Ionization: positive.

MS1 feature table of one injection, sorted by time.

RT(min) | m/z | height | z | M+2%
13.07 | 975.426 | 1.4e1 | - | -
13.08 | 693.459 | 4.1e1 | - | -
13.08 | 115.965 | 3.4e1 | - | -
13.08 | 588.357 | 2.9e1 | - | -
13.09 | 335.257 | 4.4e1 | - | -
13.09 | 271.087 | 3.0e1 | - | -
13.09 | 464.719 | 2.5e1 | - | -
13.09 | 113.018 | 2.5e1 | - | -
13.09 | 927.427 | 2.5e1 | - | -
13.09 | 926.432 | 2.4e1 | - | -
13.10 | 113.962 | 2.3e1 | - | -
13.10 | 634.436 | 1.6e1 | - | -
13.11 | 141.978 | 4.5e1 | - | -
13.11 | 694.461 | 1.7e1 | - | -
13.11 | 812.448 | 1.6e1 | - | -
13.12 | 158.964 | 3.6e1 | - | -
13.12 | 634.436 | 1.6e1 | - | -
13.12 | 245.886 | 1.1e1 | - | -
13.12 | 335.147 | 1.2e1 | - | -
13.13 | 595.295 | 3.6e1 | - | -
13.13 | 319.287 | 1.0e1 | - | -
13.15 | 354.269 | 1.6e1 | - | -
13.15 | 223.989 | 1.4e1 | - | -
13.17 | 111.520 | 5.1e1 | - | -
13.17 | 113.962 | 2.4e1 | - | -
13.17 | 353.269 | 4.5e1 | - | -
13.17 | 243.887 | 2.4e1 | - | -
13.17 | 429.320 | 1.6e1 | - | -
13.17 | 101.010 | 1.1e1 | - | -
13.18 | 532.406 | 5.2e1 | - | -
13.18 | 117.963 | 1.1e1 | - | -
13.19 | 891.544 | 2.3e1 | - | -
13.20 | 178.992 | 1.6e1 | - | -
13.23 | 113.966 | 2.2e1 | - | -
13.23 | 145.953 | 2.0e1 | - | -
13.23 | 486.372 | 1.2e1 | - | -
13.23 | 112.518 | 3.1e1 | - | -
13.24 | 546.403 | 1.5e1 | - | -
13.26 | 487.333 | 1.9e1 | - | -
13.27 | 184.987 | 5.5e1 | - | -
13.27 | 154.970 | 2.0e1 | - | -
13.27 | 442.341 | 1.3e1 | - | -
13.28 | 140.997 | 2.9e1 | - | -
13.28 | 142.991 | 1.6e1 | - | -
13.28 | 165.983 | 1.5e1 | - | -
13.28 | 245.882 | 1.4e1 | - | -
13.28 | 100.009 | 1.2e1 | - | -
13.28 | 137.966 | 1.5e1 | - | -
13.29 | 165.989 | 1.9e1 | - | -
13.30 | 263.238 | 3.4e1 | - | -
13.30 | 113.016 | 3.3e1 | - | -
13.31 | 435.255 | 3.9e1 | - | -
13.31 | 145.957 | 2.0e1 | - | -
13.32 | 526.422 | 1.7e1 | - | -
13.33 | 100.013 | 1.9e1 | - | -
13.33 | 487.366 | 1.8e1 | - | -
13.35 | 145.950 | 1.6e1 | - | -
13.36 | 142.992 | 1.5e1 | - | -
13.39 | 417.235 | 5.1e1 | - | -
13.39 | 540.200 | 2.5e1 | - | -
13.39 | 457.218 | 1.8e1 | - | -
13.39 | 368.301 | 1.4e1 | - | -
13.39 | 245.225 | 1.1e1 | - | -
13.39 | 143.960 | 4.9e1 | - | -
13.39 | 304.972 | 1.9e1 | - | -
13.40 | 335.255 | 1.6e1 | - | -
13.41 | 491.272 | 3.7e1 | - | -
13.41 | 578.192 | 1.8e1 | - | -
13.43 | 182.967 | 3.2e1 | - | -
13.43 | 468.389 | 1.6e1 | - | -
13.43 | 354.272 | 1.1e1 | - | -
13.44 | 541.183 | 4.3e1 | - | -
13.44 | 243.883 | 2.4e1 | - | -
13.44 | 487.343 | 2.3e1 | - | -
13.45 | 507.230 | 1.1e1 | - | -
13.45 | 114.016 | 1.3e1 | - | -
13.46 | 540.193 | 3.4e1 | - | -
13.46 | 290.606 | 3.3e1 | - | -
13.46 | 141.956 | 1.7e1 | - | -
13.47 | 965.532 | 4.4e1 | - | -
13.47 | 113.963 | 2.4e1 | - | -
13.47 | 917.512 | 1.8e1 | - | -
13.47 | 482.409 | 1.8e1 | - | -
13.47 | 538.187 | 1.3e1 | - | -
13.48 | 140.996 | 4.0e1 | - | -
13.48 | 291.611 | 1.7e1 | - | -
13.49 | 184.984 | 5.6e1 | - | -
13.49 | 491.279 | 4.7e1 | - | -
13.49 | 182.962 | 2.7e1 | - | -
13.49 | 223.989 | 2.3e1 | - | -
13.49 | 526.430 | 1.0e1 | - | -
13.50 | 448.253 | 5.6e1 | 1 | -
13.50 | 536.176 | 3.5e1 | - | -
13.50 | 101.069 | 1.7e1 | - | -
13.50 | 640.134 | 1.4e1 | - | -
13.50 | 101.011 | 1.1e1 | - | -
13.50 | 1021.424 | 2.6e1 | - | -
13.50 | 154.971 | 1.9e1 | - | -
13.50 | 117.959 | 1.4e1 | - | -
13.51 | 511.230 | 2.4e1 | - | -
13.51 | 145.952 | 2.1e1 | - | -
13.51 | 947.526 | 1.5e1 | - | -
13.52 | 509.291 | 3.4e1 | - | -
13.52 | 300.974 | 1.3e1 | - | -
13.52 | 319.300 | 1.1e1 | - | -
13.53 | 578.189 | 2.9e1 | - | -
13.54 | 184.988 | 5.1e1 | - | -
13.54 | 243.892 | 2.3e1 | - | -
13.55 | 290.613 | 4.3e1 | - | -
13.55 | 186.974 | 3.1e1 | - | -
13.56 | 537.180 | 4.2e1 | 1 | -
13.56 | 991.529 | 1.4e1 | - | -
13.56 | 467.260 | 1.9e1 | - | -
13.57 | 893.498 | 2.3e1 | - | -
13.57 | 112.519 | 2.2e1 | - | -
13.57 | 313.902 | 1.7e1 | - | -
13.57 | 137.966 | 1.3e1 | - | -
13.58 | 113.963 | 1.6e1 | - | -
13.58 | 464.206 | 1.4e1 | - | -
13.59 | 541.185 | 6.2e1 | - | -
13.59 | 1021.443 | 3.8e1 | - | -
13.59 | 270.592 | 2.3e1 | - | -
13.59 | 165.987 | 1.7e1 | - | -
13.60 | 448.258 | 6.2e1 | - | -
13.60 | 491.275 | 5.0e1 | - | -
13.60 | 141.962 | 3.3e1 | - | -
13.60 | 300.977 | 2.5e1 | - | -
13.60 | 711.210 | 2.4e1 | - | -
13.60 | 145.956 | 2.2e1 | - | -
13.61 | 243.887 | 3.7e1 | - | -
13.61 | 536.196 | 2.6e1 | - | -
13.61 | 987.520 | 2.4e1 | - | -
13.61 | 512.223 | 1.9e1 | - | -
13.61 | 284.912 | 1.6e1 | - | -
13.61 | 291.107 | 1.5e1 | - | -
13.61 | 143.964 | 4.5e1 | - | -
13.61 | 511.227 | 3.9e1 | - | -
13.61 | 313.267 | 2.6e1 | - | -
13.61 | 117.961 | 1.2e1 | - | -
13.62 | 291.606 | 3.1e1 | - | -
13.63 | 340.357 | 1.7e1 | - | -
13.63 | 399.311 | 1.6e1 | - | -
13.63 | 142.990 | 1.5e1 | - | -
13.64 | 271.094 | 4.1e1 | - | -
13.64 | 304.973 | 3.4e1 | - | -
13.64 | 711.195 | 3.0e1 | - | -
13.64 | 917.516 | 2.5e1 | - | -
13.64 | 534.287 | 1.6e1 | - | -
13.65 | 582.188 | 1.2e1 | - | -
13.66 | 290.613 | 5.5e1 | - | -
13.66 | 528.324 | 2.2e1 | - | -
13.66 | 600.439 | 1.1e1 | - | -
13.67 | 270.597 | 2.3e1 | - | -
13.67 | 340.350 | 2.2e1 | - | -
13.67 | 263.242 | 1.6e1 | - | -
13.67 | 487.360 | 1.4e1 | - | -
13.68 | 141.962 | 2.3e1 | - | -
13.71 | 304.973 | 2.7e1 | - | -
13.71 | 100.011 | 1.9e1 | - | -
13.72 | 337.275 | 5.3e1 | - | -
13.72 | 435.248 | 1.6e1 | - | -
13.72 | 878.630 | 1.4e1 | - | -
13.72 | 144.983 | 1.3e1 | - | -
13.72 | 101.069 | 1.9e1 | - | -
13.74 | 113.961 | 1.2e1 | - | -
13.75 | 834.595 | 1.6e1 | - | -
13.76 | 223.994 | 2.0e1 | - | -
13.76 | 156.986 | 1.2e1 | - | -
13.77 | 277.214 | 3.2e1 | - | -
13.78 | 417.238 | 4.8e1 | - | -
13.78 | 113.966 | 1.4e1 | - | -
13.78 | 245.224 | 1.1e1 | - | -
13.79 | 263.237 | 2.1e1 | - | -
13.80 | 186.977 | 3.6e1 | - | -
13.80 | 742.476 | 1.9e1 | - | -
13.80 | 418.247 | 1.5e1 | - | -
13.80 | 790.584 | 1.3e1 | - | -
13.81 | 245.879 | 2.2e1 | - | -
13.81 | 818.602 | 1.1e1 | - | -
13.82 | 100.011 | 1.9e1 | - | -
13.83 | 340.358 | 2.3e1 | - | -
13.83 | 142.988 | 1.7e1 | - | -
13.85 | 280.266 | 2.0e1 | - | -
13.86 | 241.889 | 1.8e1 | - | -
13.87 | 113.014 | 2.9e1 | - | -
13.87 | 142.993 | 2.2e1 | - | -
13.87 | 312.257 | 1.1e1 | - | -
13.87 | 101.008 | 1.1e1 | - | -
13.88 | 243.888 | 4.0e1 | - | -
13.88 | 156.996 | 1.3e1 | - | -
13.88 | 473.337 | 1.3e1 | - | -
13.89 | 751.508 | 1.3e1 | - | -
13.89 | 128.952 | 1.1e1 | - | -
13.89 | 491.176 | 1.9e1 | - | -
13.91 | 418.249 | 1.4e1 | - | -
13.92 | 140.995 | 4.5e1 | - | -
13.92 | 113.018 | 2.9e1 | - | -
13.92 | 284.914 | 2.2e1 | - | -
13.92 | 286.918 | 1.4e1 | - | -
13.94 | 186.981 | 3.1e1 | - | -
13.94 | 313.904 | 1.2e1 | - | -
13.94 | 141.985 | 4.1e1 | - | -
13.94 | 241.879 | 1.9e1 | - | -
13.95 | 101.011 | 1.1e1 | - | -
13.96 | 143.962 | 5.7e1 | - | -
13.96 | 570.488 | 1.2e1 | - | -
13.97 | 223.992 | 2.3e1 | - | -
13.98 | 243.887 | 5.1e1 | - | -
13.98 | 115.969 | 2.8e1 | - | -
13.99 | 337.278 | 3.5e1 | - | -
13.99 | 186.975 | 3.2e1 | - | -
13.99 | 438.372 | 1.2e1 | - | -
13.99 | 600.399 | 1.2e1 | - | -
13.99 | 790.581 | 1.1e1 | - | -
13.99 | 117.958 | 1.1e1 | - | -
13.99 | 422.382 | 1.1e1 | - | -
14.00 | 258.911 | 1.2e1 | - | -
14.00 | 145.956 | 2.9e1 | - | -
14.00 | 100.012 | 1.9e1 | - | -
14.01 | 113.015 | 3.8e1 | - | -
14.01 | 633.406 | 1.4e1 | - | -
14.01 | 550.370 | 1.2e1 | - | -
14.02 | 110.017 | 2.5e1 | - | -
14.02 | 284.915 | 2.3e1 | - | -
14.02 | 241.884 | 2.1e1 | - | -
14.02 | 599.404 | 1.9e1 | - | -
14.02 | 101.508 | 1.7e1 | - | -
14.03 | 617.445 | 1.2e1 | - | -
14.04 | 600.407 | 1.5e1 | - | -
14.05 | 112.518 | 3.7e1 | - | -
14.05 | 245.883 | 2.5e1 | - | -
14.05 | 531.377 | 1.2e1 | - | -
14.05 | 145.952 | 2.4e1 | - | -
14.06 | 143.960 | 6.5e1 | - | -
14.07 | 443.332 | 1.2e1 | - | -
14.08 | 184.986 | 6.3e1 | - | -
14.10 | 140.996 | 4.1e1 | - | -
14.10 | 245.228 | 1.9e1 | - | -
14.10 | 487.333 | 1.2e1 | - | -
14.10 | 206.105 | 1.1e1 | - | -
14.11 | 263.236 | 5.3e1 | - | -
14.11 | 243.880 | 5.4e1 | - | -
14.12 | 355.285 | 3.5e1 | - | -
14.12 | 465.247 | 2.0e1 | - | -
14.12 | 138.979 | 1.1e1 | - | -
14.13 | 452.385 | 3.8e1 | - | -
14.13 | 101.073 | 2.3e1 | - | -
14.15 | 532.367 | 1.3e1 | - | -
14.16 | 243.215 | 2.4e1 | - | -
14.16 | 235.170 | 3.1e1 | - | -
14.16 | 397.385 | 2.9e1 | - | -
14.16 | 339.151 | 2.6e1 | - | -
14.16 | 145.955 | 1.4e1 | - | -
14.17 | 332.150 | 3.7e1 | - | -
14.17 | 142.992 | 1.4e1 | - | -
14.18 | 261.221 | 5.4e1 | - | -
14.18 | 333.153 | 5.2e1 | - | -
14.18 | 374.304 | 3.0e1 | - | -
14.18 | 417.236 | 2.8e1 | - | -
14.18 | 101.509 | 1.5e1 | - | -
14.19 | 702.544 | 1.8e1 | - | -
14.19 | 611.365 | 1.4e1 | - | -
14.19 | 141.955 | 1.3e1 | - | -
14.19 | 570.453 | 1.3e1 | - | -
14.20 | 498.316 | 4.2e1 | - | -
14.20 | 397.375 | 2.8e1 | - | -
14.20 | 182.188 | 1.1e1 | - | -
14.22 | 1045.614 | 6.3e1 | - | -
14.22 | 1047.590 | 3.2e1 | - | -
14.22 | 812.532 | 2.1e1 | - | -
14.22 | 109.099 | 1.6e1 | - | -
14.23 | 448.255 | 4.3e1 | - | -
14.23 | 223.991 | 2.6e1 | - | -
14.25 | 867.311 | 3.2e1 | - | -
14.25 | 541.177 | 2.1e1 | - | -
14.26 | 730.483 | 4.8e1 | - | -
14.26 | 383.193 | 3.0e1 | - | -
14.26 | 513.396 | 2.5e1 | - | -
14.26 | 587.345 | 2.0e1 | - | -
14.26 | 816.379 | 1.6e1 | - | -
14.26 | 832.302 | 1.6e1 | - | -
14.27 | 736.436 | 3.3e1 | - | -
14.27 | 1095.148 | 2.4e1 | - | -
14.27 | 817.406 | 1.4e1 | - | -
14.27 | 592.582 | 1.2e1 | - | -
14.27 | 110.021 | 1.2e1 | - | -
14.27 | 806.373 | 4.8e1 | - | -
14.27 | 140.994 | 3.0e1 | - | -
14.27 | 707.383 | 3.0e1 | - | -
14.27 | 764.364 | 2.8e1 | - | -
14.27 | 691.409 | 2.4e1 | - | -
14.27 | 1249.625 | 1.8e1 | - | -
14.27 | 661.344 | 1.5e1 | - | -
14.27 | 830.399 | 1.3e1 | - | -
14.28 | 749.417 | 6.0e1 | - | -
14.28 | 741.415 | 5.8e1 | - | -
14.28 | 625.323 | 5.6e1 | 2 | -
14.28 | 727.402 | 1.4e1 | - | -
14.29 | 767.379 | 4.8e1 | - | -
14.29 | 765.376 | 3.6e1 | 1 | -
14.29 | 1193.727 | 2.5e1 | 1 | -
14.29 | 650.409 | 2.1e1 | 1 | -
14.31 | 601.406 | 4.2e1 | - | -
14.31 | 284.917 | 2.3e1 | - | -
14.31 | 245.880 | 1.6e1 | - | -
14.31 | 807.393 | 1.5e1 | - | -
14.31 | 356.287 | 1.4e1 | - | -
14.31 | 562.513 | 1.1e1 | - | -
14.32 | 142.993 | 1.7e1 | - | -
14.32 | 407.274 | 1.3e1 | - | -
14.32 | 626.334 | 3.5e1 | - | -
14.32 | 581.385 | 2.7e1 | - | -
14.32 | 561.331 | 1.9e1 | - | -
14.32 | 113.967 | 1.3e1 | - | -
14.32 | 582.595 | 1.1e1 | - | -
14.33 | 615.404 | 6.3e1 | - | -
14.33 | 433.240 | 6.1e1 | - | -
14.33 | 581.399 | 2.7e1 | - | -
14.33 | 597.396 | 2.4e1 | - | -
14.33 | 110.017 | 2.0e1 | - | -
14.33 | 398.247 | 1.3e1 | - | -
14.34 | 263.237 | 6.3e1 | - | -
14.34 | 112.518 | 2.9e1 | - | -
14.34 | 1021.442 | 1.0e1 | 1 | -
14.35 | 536.164 | 1.2e1 | - | -
14.35 | 552.547 | 1.2e1 | - | -
14.35 | 489.338 | 1.2e1 | - | -
14.36 | 685.111 | 1.5e1 | - | -
14.37 | 270.599 | 2.3e1 | - | -
14.38 | 580.580 | 1.2e1 | - | -
14.38 | 537.196 | 2.1e1 | - | -
14.38 | 241.884 | 1.5e1 | - | -
14.38 | 138.973 | 1.3e1 | - | -
14.39 | 243.885 | 3.9e1 | - | -
14.39 | 537.174 | 1.9e1 | - | -
14.39 | 256.919 | 1.1e1 | - | -
14.40 | 337.275 | 2.5e1 | - | -
14.40 | 639.119 | 2.3e1 | - | -
14.41 | 614.485 | 1.1e1 | - | -
14.42 | 592.593 | 1.1e1 | - | -
14.43 | 484.274 | 1.4e1 | - | -
14.43 | 482.394 | 1.2e1 | - | -
14.43 | 186.981 | 2.7e1 | - | -
14.43 | 502.228 | 1.9e1 | - | -
14.43 | 286.907 | 1.3e1 | - | -
14.43 | 454.430 | 1.1e1 | - | -
14.44 | 140.997 | 3.9e1 | - | -
14.44 | 270.601 | 3.8e1 | - | -
14.44 | 165.989 | 2.0e1 | - | -
14.44 | 622.633 | 1.1e1 | - | -
14.44 | 564.558 | 1.1e1 | - | -
14.45 | 687.126 | 1.4e1 | - | -
14.45 | 424.372 | 1.2e1 | - | -
14.46 | 141.984 | 4.1e1 | - | -
14.46 | 537.184 | 2.5e1 | - | -
14.46 | 422.378 | 1.8e1 | - | -
14.47 | 536.179 | 1.7e1 | - | -
14.47 | 540.681 | 1.3e1 | - | -
14.47 | 632.594 | 1.2e1 | - | -
14.48 | 290.610 | 3.8e1 | 2 | -
14.48 | 186.979 | 3.4e1 | - | -
14.48 | 542.184 | 2.4e1 | - | -
14.48 | 452.388 | 2.3e1 | - | -
14.48 | 521.223 | 1.8e1 | - | -
14.48 | 1023.448 | 1.4e1 | - | -
14.49 | 245.881 | 2.2e1 | - | -
14.49 | 453.400 | 1.1e1 | - | -
14.49 | 965.526 | 4.4e1 | - | -
14.49 | 142.991 | 1.9e1 | - | -
14.49 | 494.465 | 1.3e1 | - | -
14.50 | 483.271 | 5.8e1 | - | -
14.50 | 100.011 | 2.1e1 | - | -
14.50 | 947.500 | 1.5e1 | - | -
14.51 | 367.190 | 3.0e1 | - | -
14.51 | 378.348 | 1.4e1 | - | -
14.51 | 631.586 | 1.1e1 | - | -
14.52 | 506.253 | 4.7e1 | - | -
14.53 | 352.318 | 3.9e1 | - | -
14.53 | 537.192 | 2.6e1 | - | -
14.53 | 182.187 | 1.3e1 | - | -
14.54 | 291.114 | 1.4e1 | - | -
14.54 | 606.593 | 1.5e1 | - | -
14.54 | 269.100 | 1.4e1 | - | -
14.55 | 449.254 | 4.5e1 | - | -
14.55 | 511.225 | 3.3e1 | - | -
14.55 | 542.193 | 3.1e1 | - | -
14.55 | 115.966 | 2.9e1 | - | -
14.55 | 512.222 | 2.3e1 | - | -
14.55 | 291.613 | 2.2e1 | - | -
14.55 | 528.329 | 1.7e1 | - | -
14.55 | 101.508 | 1.6e1 | - | -
14.56 | 140.997 | 3.8e1 | - | -
14.57 | 1021.450 | 3.6e1 | - | -
14.57 | 967.542 | 2.6e1 | - | -
14.57 | 110.020 | 1.4e1 | - | -
14.57 | 101.009 | 1.3e1 | - | -
14.57 | 137.963 | 1.1e1 | - | -
14.57 | 532.339 | 1.1e1 | - | -
14.58 | 314.279 | 3.8e1 | - | -
14.58 | 138.976 | 1.1e1 | - | -
